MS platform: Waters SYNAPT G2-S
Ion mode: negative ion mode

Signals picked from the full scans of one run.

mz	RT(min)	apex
184.9499	6.48	3.7e2
125.0974	6.48	3.2e2
339.8319	6.48	2.6e2
150.9821	6.48	2.6e2
151.0407	6.48	2.1e2
353.8592	6.48	1.8e2
522.7808	6.48	1.8e2
205.9343	6.48	1.6e2
261.1346	6.50	8.3e2
338.8616	6.50	7.0e2
136.9099	6.50	4.3e2
484.7877	6.50	3.0e2
420.8514	6.50	3.0e2
340.2063	6.50	2.9e2
347.0201	6.50	2.2e2
103.0147	6.50	1.7e2
146.9219	6.50	1.4e2
486.7699	6.50	1.3e2
160.8931	6.51	3.1e2
182.9551	6.51	2.7e2
408.7926	6.51	2.1e2
332.8642	6.51	1.8e2
310.9312	6.51	1.6e2
767.4352	6.53	3.5e2
187.9310	6.53	2.8e2
334.8662	6.55	4.3e2
164.9284	6.55	3.9e2
178.9497	6.55	3.2e2
316.8735	6.55	3.1e2
261.1364	6.55	2.7e2
242.9425	6.55	2.2e2
255.2346	6.55	2.1e2
276.8994	6.56	4.4e2
310.8652	6.56	3.7e2
309.8603	6.56	3.5e2
365.8940	6.56	3.1e2
321.8864	6.56	2.1e2
450.8470	6.56	1.5e2
407.8179	6.56	1.2e2
183.9132	6.58	1.9e2
376.8529	6.58	1.3e2
230.9568	6.60	5.8e2
221.0815	6.60	5.2e2
263.0937	6.60	3.8e2
362.8820	6.60	3.6e2
482.7906	6.60	2.9e2
252.9039	6.60	2.8e2
334.8815	6.60	2.6e2
352.8682	6.60	2.0e2
208.9347	6.60	1.8e2
188.9335	6.62	4.5e2
521.7863	6.62	2.5e2
353.0514	6.63	7.6e2
152.8945	6.63	3.9e2
346.8926	6.63	3.2e2
303.8614	6.63	2.9e2
159.8935	6.63	2.4e2
203.9391	6.63	1.5e2
505.8059	6.65	2.2e2
420.7877	6.65	2.0e2
285.0758	6.67	8.1e2
287.0236	6.67	6.8e2
305.8619	6.67	5.6e2
154.9757	6.67	5.0e2
125.0963	6.67	5.0e2
326.9058	6.67	4.8e2
233.1559	6.67	3.4e2
150.9827	6.67	2.7e2
271.0505	6.67	2.0e2
309.8648	6.67	2.0e2
170.9408	6.67	1.6e2
209.0800	6.68	1.0e3
219.1032	6.68	7.0e2
278.9039	6.68	5.2e2
363.0199	6.68	3.8e2
212.9159	6.68	3.7e2
466.8184	6.68	3.4e2
311.8352	6.68	3.3e2
297.8280	6.68	3.2e2
353.0561	6.68	3.1e2
195.9140	6.68	3.1e2
386.2299	6.68	2.4e2
484.7882	6.68	2.0e2
130.9661	6.70	5.6e2
943.5460	6.70	5.1e2
217.8613	6.70	4.2e2
162.8939	6.70	3.9e2
394.8965	6.70	3.6e2
196.9194	6.70	2.3e2
134.8654	6.72	1.1e3
132.8678	6.72	1.0e3
256.9590	6.72	7.9e2
360.2423	6.72	7.5e2
987.5666	6.72	4.3e2
340.8563	6.72	4.3e2
199.0434	6.72	3.8e2
145.0867	6.72	2.7e2
239.0957	6.72	2.6e2
339.8333	6.72	2.5e2
207.9188	6.72	2.0e2
492.1525	6.74	1.2e3
385.2247	6.74	8.9e2
308.8635	6.74	6.4e2
112.9852	6.74	5.9e2
323.9027	6.74	4.2e2
191.9296	6.74	3.8e2
437.8176	6.74	3.4e2
181.8976	6.74	2.9e2
163.9276	6.74	2.4e2
476.7799	6.74	2.1e2
342.8262	6.74	2.0e2
347.0250	6.75	8.3e2
438.0288	6.75	4.6e2
289.8885	6.75	3.2e2
316.8715	6.75	3.0e2
321.8905	6.75	2.3e2
356.8371	6.75	2.3e2
333.2082	6.75	2.2e2
180.9131	6.75	2.2e2
267.1257	6.75	1.3e2
269.0807	6.78	1.2e3
118.9924	6.78	2.3e2
103.9196	6.80	6.4e2
203.1087	6.80	4.5e2
337.8634	6.80	3.2e2
209.9260	6.80	3.1e2
115.9205	6.80	3.0e2
156.8943	6.80	2.7e2
415.1963	6.80	2.4e2
453.8225	6.80	2.1e2
384.2114	6.80	1.7e2
229.8765	6.82	3.8e2
437.8131	6.82	3.6e2
322.8876	6.82	3.2e2
326.9014	6.82	2.6e2
271.0651	6.82	2.6e2
173.0822	6.82	2.3e2
523.7798	6.82	2.2e2
180.9235	6.83	8.2e2
267.0910	6.83	6.0e2
265.1106	6.83	4.1e2
87.9245	6.83	3.6e2
204.9944	6.83	3.3e2
123.9019	6.83	1.9e2
500.7884	6.83	1.9e2
472.8354	6.85	4.4e2
342.8348	6.85	3.2e2
263.8813	6.85	2.9e2
310.8582	6.85	2.6e2
182.9010	6.85	2.4e2
265.1466	6.87	8.1e2
182.9216	6.87	6.1e2
214.1445	6.87	5.2e2
249.1157	6.87	4.9e2
291.8846	6.87	4.0e2
383.0813	6.87	3.7e2
367.1770	6.87	3.4e2
117.9282	6.87	3.2e2
154.9757	6.87	2.6e2
129.9757	6.87	2.0e2
285.9084	6.87	1.8e2
342.8422	6.87	1.8e2
375.1680	6.88	6.6e2
221.1551	6.88	6.2e2
191.9365	6.88	5.1e2
312.1751	6.88	4.9e2
283.2655	6.88	4.3e2
188.9344	6.88	3.9e2
83.0246	6.88	3.3e2
251.1325	6.88	2.9e2
184.9184	6.88	2.8e2
399.2025	6.90	3.8e2
351.1450	6.90	3.5e2
246.9440	6.90	2.3e2
250.9100	6.90	2.2e2
160.8914	6.90	2.1e2
121.0654	6.90	2.0e2
157.9310	6.90	1.7e2
233.9317	6.92	4.6e2
363.7746	6.92	4.1e2
225.8972	6.92	3.8e2
411.1688	6.92	3.5e2
164.9275	6.92	3.4e2
303.8607	6.92	3.4e2
241.8827	6.92	2.8e2
175.9604	6.92	2.5e2
324.8660	6.92	2.5e2
295.9050	6.92	2.4e2
350.8607	6.92	2.1e2
420.8472	6.94	3.5e2
393.1567	6.94	3.0e2
415.2013	6.94	2.7e2
397.1869	6.95	1.1e3
362.8761	6.95	4.2e2
326.9073	6.95	3.9e2
176.9789	6.95	3.8e2
407.8146	6.95	1.4e2
413.1824	6.97	5.7e2
435.2053	6.97	5.0e2
250.9063	6.97	3.0e2
289.8860	6.97	2.9e2
278.8525	6.97	2.8e2
447.1696	6.97	2.1e2
232.9315	6.97	1.8e2
171.1030	6.99	8.9e2
279.1239	6.99	8.0e2
249.0325	6.99	6.4e2
317.0347	6.99	4.3e2
163.9407	6.99	3.8e2
297.0805	6.99	2.8e2
327.1901	6.99	1.9e2
279.1271	7.00	4.8e2
265.1082	7.00	4.0e2
362.0319	7.00	3.8e2
221.1195	7.00	3.7e2
261.1138	7.00	3.2e2
498.7919	7.00	3.0e2
339.8294	7.00	2.8e2
449.2009	7.00	2.8e2
377.1655	7.00	2.6e2
297.1331	7.02	5.0e2
521.7819	7.02	4.5e2
323.9021	7.02	4.0e2
455.7894	7.02	3.6e2
451.1989	7.02	3.4e2
471.1199	7.02	3.4e2
196.8857	7.02	3.2e2
261.1188	7.02	2.3e2
385.1884	7.02	2.0e2
165.9024	7.02	1.9e2
267.1248	7.02	1.6e2
210.9495	7.04	9.2e2
379.1775	7.04	4.3e2
419.1161	7.04	4.2e2
253.1454	7.04	3.5e2
449.1734	7.04	3.4e2
188.9318	7.04	3.1e2
365.7754	7.04	3.0e2
175.9577	7.04	2.9e2
276.8979	7.04	2.6e2
223.0952	7.04	2.4e2
251.0954	7.06	7.5e2
149.0607	7.06	5.4e2
195.9134	7.06	4.3e2
353.1991	7.06	3.5e2
313.1798	7.06	3.0e2
254.9158	7.06	2.8e2
413.2198	7.06	2.8e2
268.8746	7.06	2.7e2
331.9254	7.06	2.6e2
207.9182	7.06	2.6e2
196.9207	7.06	2.5e2
321.8930	7.06	2.5e2
143.9375	7.06	2.5e2
249.1501	7.06	1.9e2
323.1880	7.07	7.2e2
134.9870	7.07	6.5e2
242.9453	7.07	6.3e2
271.1558	7.07	5.9e2
466.1311	7.07	5.5e2
340.8562	7.07	4.4e2
309.8594	7.07	4.3e2
287.1660	7.07	4.2e2
305.1765	7.07	3.4e2
429.1691	7.07	2.8e2
253.1088	7.07	2.7e2
443.8282	7.07	2.6e2
415.1954	7.07	2.4e2
178.9500	7.07	2.1e2
437.1258	7.07	1.6e2
465.1408	7.09	4.6e2
535.1286	7.09	4.3e2
205.1229	7.09	4.2e2
230.9576	7.09	3.9e2
494.7926	7.09	3.4e2
115.0394	7.09	3.2e2
508.1407	7.09	3.1e2
187.9283	7.09	2.2e2
266.8765	7.12	8.6e2
303.1963	7.12	7.9e2
168.9894	7.12	6.9e2
262.8589	7.12	5.5e2
183.0056	7.12	4.4e2
497.1772	7.12	4.0e2
455.0957	7.12	3.2e2
359.1714	7.12	3.1e2
295.1200	7.12	2.7e2
381.1561	7.12	2.6e2
182.9540	7.12	2.4e2
187.1330	7.14	7.5e2
402.0551	7.14	5.8e2
375.8433	7.14	5.8e2
207.9760	7.14	4.4e2
266.8817	7.14	4.2e2
483.1871	7.14	3.9e2
351.1824	7.14	3.1e2
255.2333	7.14	2.2e2
112.9845	7.15	6.6e2
259.1189	7.15	5.7e2
507.1699	7.15	5.6e2
453.7849	7.15	4.9e2
533.1132	7.15	4.2e2
304.9080	7.15	3.9e2
291.8822	7.15	3.5e2
298.1561	7.15	3.5e2
299.0247	7.15	3.1e2
304.8654	7.15	3.0e2
166.9809	7.17	8.6e2
483.1788	7.17	7.9e2
228.1594	7.17	6.5e2
311.9323	7.17	6.4e2
286.1893	7.17	5.2e2
411.2028	7.17	3.5e2
314.1681	7.17	2.4e2
310.8578	7.17	1.8e2
451.1740	7.19	8.7e2
203.1070	7.19	7.4e2
854.7049	7.19	5.9e2
449.1518	7.19	5.3e2
313.9321	7.19	4.6e2
471.1169	7.19	4.4e2
242.9421	7.19	4.2e2
497.1702	7.19	4.2e2
369.2278	7.19	4.0e2
463.1254	7.19	3.7e2
267.1223	7.19	3.6e2
500.0934	7.19	3.5e2
856.7101	7.19	3.4e2
247.0970	7.20	9.6e2
154.9733	7.20	4.7e2
466.1402	7.20	3.6e2
463.1035	7.20	3.2e2
429.1775	7.20	3.2e2
852.7037	7.20	3.0e2
225.1132	7.20	2.5e2
337.8617	7.20	2.5e2
420.8416	7.22	6.5e2
311.9076	7.22	5.9e2
254.9112	7.22	5.7e2
481.1676	7.22	5.4e2
134.0058	7.22	5.2e2
495.1541	7.22	4.6e2
267.1753	7.22	4.2e2
340.8331	7.22	3.9e2
510.1413	7.22	2.7e2
229.8748	7.22	2.5e2
167.9735	7.24	9.3e2
398.8806	7.24	6.9e2
397.8880	7.24	5.6e2
217.8587	7.24	4.9e2
408.8229	7.24	3.5e2
326.9031	7.24	3.1e2
152.0342	7.26	8.4e2
233.9293	7.26	5.1e2
492.7874	7.26	5.1e2
304.9125	7.26	4.7e2
351.1789	7.26	4.0e2
496.7792	7.26	3.5e2
322.8875	7.26	3.3e2
855.7075	7.26	3.2e2
533.1083	7.26	2.8e2
398.1885	7.26	2.4e2
182.9530	7.26	2.3e2
323.1665	7.27	7.2e2
136.9825	7.27	5.6e2
341.1733	7.27	5.5e2
494.7845	7.27	5.4e2
477.1199	7.27	4.1e2
507.1160	7.27	4.1e2
431.1711	7.27	3.8e2
498.7823	7.27	3.7e2
393.1559	7.27	3.5e2
367.2288	7.27	3.4e2
163.1117	7.27	3.1e2
389.2149	7.27	3.1e2
455.1356	7.27	2.8e2
422.1689	7.27	2.7e2
502.0941	7.27	2.5e2
162.9826	7.29	1.1e3
191.9334	7.29	6.3e2
480.1292	7.29	4.5e2
774.5476	7.29	4.1e2
462.0655	7.29	3.7e2
283.2648	7.29	3.5e2
506.1203	7.29	3.5e2
440.1286	7.29	3.2e2
472.1784	7.29	3.1e2
409.1597	7.29	3.1e2
489.1227	7.29	2.8e2
143.9370	7.29	2.7e2
356.8309	7.29	2.4e2
583.0563	7.31	5.9e2
434.1277	7.31	3.4e2
369.1938	7.31	2.9e2
427.1737	7.32	8.0e2
365.8851	7.32	6.8e2
436.1301	7.32	6.2e2
467.1569	7.32	5.7e2
294.0640	7.32	5.6e2
517.1132	7.32	5.2e2
